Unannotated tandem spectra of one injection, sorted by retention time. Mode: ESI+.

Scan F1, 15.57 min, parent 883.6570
MZ:
141.0696,147.0077,203.0618,320.2092,351.2197,442.0483,499.5487,504.7928,505.3444,524.9739,583.8993,613.4092,686.3817,687.4430,796.5739,844.5676,853.5939,883.6585
Relative:
55,58,49,71,71,60,110,55,77,79,49,58,49,107,58,49,66,999

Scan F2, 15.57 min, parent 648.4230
MZ:
156.9441,179.1135,294.9568,307.0889,313.0132,343.1163,344.9406,395.0338,404.9103,439.2112,495.2567,495.2788,496.2748,551.3128,551.3353,552.3247,552.3492,553.3177,607.3524,607.3911,607.4180,608.3920
Relative:
46,42,36,88,46,52,66,46,48,72,319,309,52,422,859,338,269,98,86,999,354,264

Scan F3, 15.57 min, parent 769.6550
MZ:
101.0938,108.0814,348.7243,412.4262,439.0453,446.1850,537.0534,557.5185,570.8408,603.1154,607.3653,607.3941,685.4235,685.4595,685.4858,686.4035,687.9055,723.9658,724.1052,728.8104,734.9642,747.2164
Relative:
145,137,145,130,166,152,275,152,217,174,137,340,999,239,174,145,145,311,195,181,159,203

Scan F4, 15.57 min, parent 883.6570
MZ:
277.0676,353.0596,390.0920,447.3065,495.8248,526.9291,652.1630,734.9841,770.1774,771.5948,863.3250,883.6472
Relative:
165,202,165,174,367,284,165,495,165,202,275,999

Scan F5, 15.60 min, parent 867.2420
MZ:
297.2896,309.2342,371.2478,516.4547,538.1516,578.2670,671.2153,686.8418,860.9504,867.2353
Relative:
495,175,153,153,291,131,175,146,131,999

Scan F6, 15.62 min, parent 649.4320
MZ:
458.2950,495.2775,495.2994,496.2711,497.2648,551.3246,552.3314,553.3332,553.3535,568.9877,596.9094,603.2896,606.3834,608.3906,608.4134,609.3444,609.3945,614.5786
Relative:
51,122,130,105,124,65,999,57,162,62,57,57,65,406,282,92,97,57

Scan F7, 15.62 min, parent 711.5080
MZ:
415.2654,441.1240,445.0471,552.3163,553.3452,554.3267,554.3531,609.3897,609.4141,610.3903,610.4109,610.4274,611.4164,612.4006,664.4479,665.4332,665.4587,666.4669,667.4807,670.4636,701.1578,711.5104
Relative:
77,81,34,68,40,56,49,80,125,129,136,78,63,51,60,56,247,999,78,361,62,163

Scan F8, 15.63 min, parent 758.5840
MZ:
97.0818,422.0419,489.3218,504.1150,516.3837,542.2046,710.7958,710.9405,738.2079,749.9573,758.5823
Relative:
336,219,241,139,212,241,175,139,131,161,999

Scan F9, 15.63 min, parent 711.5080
MZ:
243.1653,273.1445,292.2778,407.8070,497.2937,531.3774,544.3189,553.3425,553.3657,554.3427,555.3314,609.4026,610.3839,610.4058,632.7050,665.4639,666.4459,666.4690,667.4713,670.4598,671.4736,678.4354
Relative:
122,53,126,152,185,86,61,371,70,72,67,268,171,529,55,394,490,999,173,192,183,72

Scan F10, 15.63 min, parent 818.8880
MZ:
157.1287,240.0607,265.1082,284.9767,301.0764,327.0354,422.2856,436.2709,511.3065,647.4363,693.4431,714.3270,717.9108,743.4964,776.7736,783.6667,790.9382,815.0526,818.8999
Relative:
204,245,245,183,194,194,295,204,194,194,183,336,183,347,438,183,183,183,999

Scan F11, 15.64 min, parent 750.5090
MZ:
88.0766,88.0831,97.0708,99.0770,238.1948,355.0531,392.9326,552.3431,607.3863,608.3790,608.3975,608.4177,660.7256,663.4579,664.4608,668.9407,669.4662,731.1451,733.6335,746.4861,746.8525,750.5079
Relative:
27,69,99,27,38,25,21,31,58,23,26,26,28,251,166,22,69,38,24,28,37,999

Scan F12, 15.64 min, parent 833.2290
MZ:
171.1174,172.1381,281.0483,355.0654,355.0869,356.0746,367.0782,582.2083,662.9129,672.8657,685.4493,751.2728,758.5027,759.6074,769.2725,788.3298,812.3171,825.4788,833.2378
Relative:
78,70,49,62,59,78,51,62,57,49,65,116,49,49,76,111,54,54,999

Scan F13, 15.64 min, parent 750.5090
MZ:
216.1369,255.2455,311.3380,395.6816,472.3550,496.1414,520.1115,522.9494,527.2411,546.9281,607.3690,607.3852,614.7393,629.6847,663.4579,663.4863,664.4380,664.4750,668.4551,687.4805,742.9553,750.5063
Relative:
23,33,36,23,24,31,36,34,24,23,27,90,23,29,45,54,25,138,30,31,27,999

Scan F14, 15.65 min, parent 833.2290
MZ:
171.1415,189.0570,281.0551,323.0077,376.2374,427.0744,467.9081,613.2876,750.9507,750.9871,751.2360,772.5316,791.2567,833.2186
Relative:
54,49,44,47,96,44,61,44,74,54,44,64,44,999

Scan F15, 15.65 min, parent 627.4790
MZ:
89.0582,214.9604,262.1185,339.0366,344.1673,427.1402,444.2380,502.1422,559.3704,568.2033,579.4360,581.2187,609.3084
Relative:
655,723,827,620,999,758,620,896,620,896,689,689,689

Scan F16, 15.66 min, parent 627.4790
MZ:
89.0651,133.0814,135.0820,177.1198,187.1470,221.1443,373.9948,408.2568,587.1642,627.4862
Relative:
222,155,155,133,100,244,111,133,111,999

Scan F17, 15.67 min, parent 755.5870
MZ:
189.1794,249.1764,297.2805,454.1093,489.3500,499.3528,534.2959,579.5428,595.5198,668.1154,728.4791,755.5869
Relative:
242,352,218,242,303,364,291,291,303,242,303,999

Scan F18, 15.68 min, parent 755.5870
MZ:
133.0881,175.0334,183.0597,415.1556,417.0713,449.9195,481.3465,513.3787,600.9084,610.4331,674.4022,681.0217
Relative:
387,339,999,451,387,322,290,322,339,290,290,564

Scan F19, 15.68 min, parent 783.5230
MZ:
254.2551,313.1013,425.1413,452.9705,455.1060,467.8206,487.3765,499.4185,518.6526,578.3228,612.9314,667.4649,717.3893,779.9584
Relative:
447,343,298,447,313,373,358,343,462,268,313,999,358,298

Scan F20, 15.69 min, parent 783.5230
MZ:
115.0764,124.0921,195.0128,311.3264,342.2159,386.6646,526.3591,541.3064,563.2717,564.9835,580.7001,591.3190,666.4139,701.4082,764.6069,781.6337,783.5118
Relative:
232,220,220,232,220,220,232,232,343,294,220,220,232,245,294,245,999

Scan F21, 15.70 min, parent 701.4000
MZ:
153.0469,177.1048,259.0177,277.0232,348.2506,392.0597,417.2560,430.2685,456.3421,492.2910,493.5592,503.3099,510.3341,549.4880,571.4843,636.2246,663.5720,701.4097
Relative:
53,51,64,53,53,82,61,48,48,67,77,56,48,48,48,51,59,999

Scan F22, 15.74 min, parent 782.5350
MZ:
102.1007,228.8155,244.1622,342.2830,379.2270,410.2772,487.8214,563.3664,588.5508,610.3911,612.9110,619.4052,619.4258,630.0179,634.0615,674.5051,741.3840,741.5120,741.5793,760.9477,766.1578,782.5426
Relative:
428,271,371,271,271,428,328,271,385,371,528,271,542,414,314,428,328,300,999,300,286,899

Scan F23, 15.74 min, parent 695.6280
MZ:
199.0689,214.9907,218.1348,238.1091,276.9473,372.2506,411.0867,413.2160,475.0056,546.7393,667.4465,695.6240
Relative:
114,114,150,105,82,150,109,82,109,109,109,999

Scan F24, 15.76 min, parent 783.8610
MZ:
101.0938,205.1479,406.4881,460.2990,499.3708,563.3751,579.3641,601.4697,643.7990,783.8682
Relative:
59,33,35,33,43,35,43,45,55,999

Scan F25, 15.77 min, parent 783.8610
MZ:
219.1613,429.2253,431.2854,471.1159,479.1223,493.2629,509.1581,559.4178,589.2595,598.3896,611.5880,654.5194,655.6040,670.9574,701.9275,725.5944,727.0754,738.6334,744.5287,765.6691,767.5293,783.8659
Relative:
90,90,82,78,119,103,136,206,107,86,78,144,103,82,74,99,90,115,214,136,90,999

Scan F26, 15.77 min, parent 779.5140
MZ:
176.1313,215.1490,229.1375,273.0856,309.1848,410.9740,455.2997,480.2942,499.8578,523.8578,540.4331,576.8492,579.8491,604.4827,621.9100,632.1697,650.0662,696.4902,717.4669,739.5547,758.2079,779.5186
Relative:
71,62,59,68,62,80,55,62,65,74,74,59,55,55,62,59,111,108,342,62,65,999

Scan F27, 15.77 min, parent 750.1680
MZ:
400.9155,452.1878,467.8067,483.1201,508.3934,572.9604,580.1783,593.3967,604.7197,614.0645,622.2000,641.4301,651.8696,668.9568,746.3687,750.1658
Relative:
53,51,64,115,80,59,64,67,91,101,69,48,53,51,48,999

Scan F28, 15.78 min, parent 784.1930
MZ:
155.1047,224.9757,327.2334,419.3201,498.3373,589.3335,608.6724,747.2392,762.4456,784.1948
Relative:
51,99,46,44,62,46,96,76,62,999

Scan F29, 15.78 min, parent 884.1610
MZ:
116.0705,206.1443,233.1673,330.7530,417.0553,546.4357,584.6205,596.9374,634.3900,639.9853,647.6774,716.5847,759.5034,762.4935,838.8888,884.1658
Relative:
54,180,56,147,59,65,135,56,62,59,51,70,262,85,68,999

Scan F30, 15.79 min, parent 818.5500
MZ:
195.1061,288.1318,458.3509,461.3622,467.1765,598.1403,600.3748,601.0439,602.3962,628.3975,632.4570,667.4456,712.3339,735.9453,736.9199,773.5803,773.6356,796.2302,814.9680,818.5560
Relative:
124,48,58,71,44,46,129,60,46,41,51,41,41,44,46,46,67,69,90,999

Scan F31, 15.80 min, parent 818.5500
MZ:
231.0984,282.1102,325.2361,342.0166,349.2334,405.2479,406.3250,419.7646,421.2354,461.3772,570.1022,653.3491,663.4133,664.9355,725.7256,742.3571,755.5309,755.5639,773.6863,816.9919,818.5493
Relative:
41,44,126,56,56,116,46,39,54,50,39,50,37,46,44,37,89,50,52,50,999

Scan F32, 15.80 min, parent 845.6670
MZ:
211.0952,273.1729,327.1778,350.2465,351.2177,352.2143,450.3081,491.3133,526.8437,576.2595,587.4022,601.6440,613.4166,620.4016,658.4664,694.5285,697.0863,703.5170,704.4912,788.1968,829.4932,829.6855
Relative:
357,375,357,642,446,464,500,375,589,339,357,375,553,321,357,517,357,624,999,428,357,428

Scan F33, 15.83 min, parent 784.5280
MZ:
115.0719,423.2630,580.4383,697.9489,720.0154,722.6852,750.9854,784.5273
Relative:
42,71,49,58,107,62,45,999

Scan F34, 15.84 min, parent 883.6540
MZ:
69.0519,117.0894,168.0785,407.2680,470.9460,470.9917,494.3276,537.2048,589.1858,610.4887,612.4860,632.9705,641.4182,741.4699,762.0019,838.3262,855.5189,883.6595
Relative:
128,128,128,92,118,97,169,123,174,107,128,92,133,123,205,107,169,999

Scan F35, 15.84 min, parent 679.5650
MZ:
307.0501,313.1451,316.9858,330.1059,390.2623,473.3064,507.2437,521.3315,580.0369,617.5945,623.8937
Relative:
606,999,817,848,606,545,636,545,606,606,636

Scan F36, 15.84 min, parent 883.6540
MZ:
283.0909,330.9432,614.8441,670.4393,815.0167,820.2659,843.9167,861.2539,867.7860,883.6553
Relative:
55,55,62,71,113,101,46,99,69,999

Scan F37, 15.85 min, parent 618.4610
MZ:
57.0693,232.9904,250.1300,250.1526,251.1458,255.2353,283.2590,283.2726,286.0830,311.3034,316.6592,359.0643,404.0616,431.0918,510.2901,607.7023
Relative:
200,355,200,233,244,732,765,999,200,200,533,200,288,288,366,277

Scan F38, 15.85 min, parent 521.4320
MZ:
175.1467,209.0912,210.1178,282.0507,301.1073,343.2159,371.2166,462.2696,476.2324,478.1475
Relative:
422,769,384,346,346,346,461,384,404,999

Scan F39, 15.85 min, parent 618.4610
MZ:
235.0668,250.1311,250.1482,255.2334,269.1838,283.2433,283.2569,283.2686,284.2564,312.0017,327.1094,361.0714,363.0517,365.3018,420.3417,432.9690,433.2152,437.0406,517.8275,537.3312,577.5031,615.3617
Relative:
690,500,666,737,452,817,999,917,571,476,547,500,690,618,642,428,571,642,761,476,476,547

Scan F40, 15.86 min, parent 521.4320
MZ:
161.0226,194.0539,216.9166,259.0846,295.0311,328.1796,341.2615,342.1800,466.4852
Relative:
633,599,899,699,666,633,633,999,599

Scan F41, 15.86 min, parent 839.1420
MZ:
329.0923,398.9494,496.2263,561.3593,611.4196,670.0342,750.4976,806.7863
Relative:
403,386,368,316,683,613,333,999

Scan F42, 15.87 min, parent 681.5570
MZ:
161.0193,217.0669,231.1633,313.1031,327.2622,445.0074,555.9387,564.3784,600.9567,607.3685,621.4213,635.6775,636.0799,641.4506,665.3526,681.5671
Relative:
36,38,33,32,35,65,46,29,29,33,29,30,41,40,33,999

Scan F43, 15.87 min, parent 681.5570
MZ:
291.1868,445.2910,446.2836,447.1064,471.0424,518.8397,565.5403,603.4805,624.2891
Relative:
362,999,413,345,707,310,534,310,707

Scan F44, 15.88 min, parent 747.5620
MZ:
173.1195,244.1572,247.8301,254.1131,267.1746,299.1944,461.3996,463.8699,493.7426,525.8506,576.5192,591.4016,594.7562,598.8939,650.4294,688.6205,699.4695,703.1953,717.0522,720.1580
Relative:
522,477,659,999,409,431,409,590,477,409,636,431,750,568,409,659,454,750,522,568

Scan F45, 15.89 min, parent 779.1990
MZ:
139.0720,273.1862,311.3201,374.0981,389.2465,472.2876,505.3368,514.3594,535.3486,542.8000,598.0925,621.4177,679.4794,687.1230,779.2104
Relative:
46,71,68,46,46,68,56,71,48,63,129,56,61,63,999

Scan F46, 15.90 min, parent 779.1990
MZ:
191.0686,244.1614,260.9288,273.1875,274.7296,399.3939,426.0390,432.1207,447.3073,448.3161,456.1288,491.3165,602.2363,612.4033,678.1893,695.0640,722.6436,736.9849,745.1509,750.4923,757.7760,779.1974
Relative:
134,50,47,47,47,50,192,47,79,66,92,50,55,92,63,87,87,53,63,53,174,999

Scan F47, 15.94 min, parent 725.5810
MZ:
131.0722,173.1177,213.0005,309.8033,343.1779,438.2384,533.8278,551.3439,562.3847,624.3967,634.4213,683.3510,685.4310,686.4385,686.4557,705.6730,708.6336,725.5765
Relative:
32,30,40,42,30,30,40,64,111,30,35,30,999,44,40,30,62,166

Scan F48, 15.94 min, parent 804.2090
MZ:
115.0704,133.0909,204.0708,247.0719,389.2573,439.2093,602.4355,679.4780,725.0754,804.2122
Relative:
80,66,52,49,55,55,49,55,71,999

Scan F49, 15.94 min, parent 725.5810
MZ:
175.1326,311.3000,377.2129,413.2318,496.3257,558.3755,621.4213,637.6700,650.3565,683.3972,685.3949,685.4229,685.4489,686.4208,686.4593,725.5886
Relative:
58,83,55,67,116,53,50,83,50,50,114,294,999,105,55,454

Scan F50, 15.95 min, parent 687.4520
MZ:
201.9778,255.9711,266.2635,267.2321,309.1940,330.9379,398.8312,449.0023,459.2927,571.4985,606.4462,627.0830,661.4199,670.1731,670.9389,683.3258
Relative:
284,284,307,522,511,284,272,250,204,341,204,284,227,999,386,216

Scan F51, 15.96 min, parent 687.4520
MZ:
357.0730,542.0292,563.0942,605.9505,628.4745,687.4593
Relative:
42,87,42,48,50,999

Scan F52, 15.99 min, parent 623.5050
MZ:
99.0797,122.9417,298.0995,323.3900,474.4492,490.3659
Relative:
645,709,580,806,999,580

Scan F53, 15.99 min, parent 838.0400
MZ:
237.7603,270.9961,282.0484,358.0776,491.0556,518.9675,638.9365,682.4678,760.1313,808.8973,822.5106,823.5252,823.5715
Relative:
180,270,162,162,216,234,270,180,225,999,270,225,162

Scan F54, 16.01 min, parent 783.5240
MZ:
64.9765,117.1000,174.0751,186.8809,247.8245,337.2342,380.2476,391.3645,401.1845,439.2854,458.3001,563.3527,735.4968,783.5305
Relative:
96,112,107,134,160,118,150,225,134,112,187,134,107,999

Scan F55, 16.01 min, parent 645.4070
MZ:
156.9799,178.1118,261.1390,280.1322,293.1812,357.0537,389.2747,390.1114,391.3249,496.3314,519.2310,599.5563,643.6152
Relative:
283,268,328,924,343,999,567,298,417,298,343,268,268

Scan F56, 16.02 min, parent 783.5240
MZ:
101.0606,354.2320,425.3235,510.0029,583.3918,590.9407,621.4213,725.4353,728.4852,783.5314
Relative:
156,62,173,66,180,62,94,94,83,999

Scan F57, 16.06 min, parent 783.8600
MZ:
316.0383,439.1158,471.9591,482.3954,522.7919,551.5123,562.4531,629.3992,630.9431,682.4556,686.7997,716.9398,743.5220,783.8524
Relative:
133,133,170,148,170,229,148,192,148,163,822,133,207,999

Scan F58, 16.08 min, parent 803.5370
MZ:
142.9708,289.1412,315.1961,315.9752,528.5493,600.0515,707.4634,718.6371,729.3931,729.5629,733.4688,744.4625,765.2535,770.2878,786.5613,787.1722,803.5347
Relative:
156,130,227,123,253,149,182,136,130,156,221,169,136,117,156,130,999

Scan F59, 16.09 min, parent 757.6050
MZ:
141.1689,291.1986,320.9494,396.2043,421.7637,480.6542,562.9684,641.6198,660.4097,701.7219,722.5778,733.3414,737.7704,749.5037
Relative:
575,318,409,363,272,439,484,303,272,424,303,651,439,999

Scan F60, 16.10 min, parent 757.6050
MZ:
137.0200,397.2171,433.8975,458.2289,482.2943,519.9421,622.2064,701.0329,757.6103
Relative:
42,67,56,71,47,80,45,67,999

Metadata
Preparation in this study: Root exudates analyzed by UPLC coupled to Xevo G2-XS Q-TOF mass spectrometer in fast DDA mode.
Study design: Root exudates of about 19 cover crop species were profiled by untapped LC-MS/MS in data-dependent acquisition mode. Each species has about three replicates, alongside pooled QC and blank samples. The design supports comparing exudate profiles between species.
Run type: pooled QC
Study: CoverCrop RootExudates LCMS/MS DDA
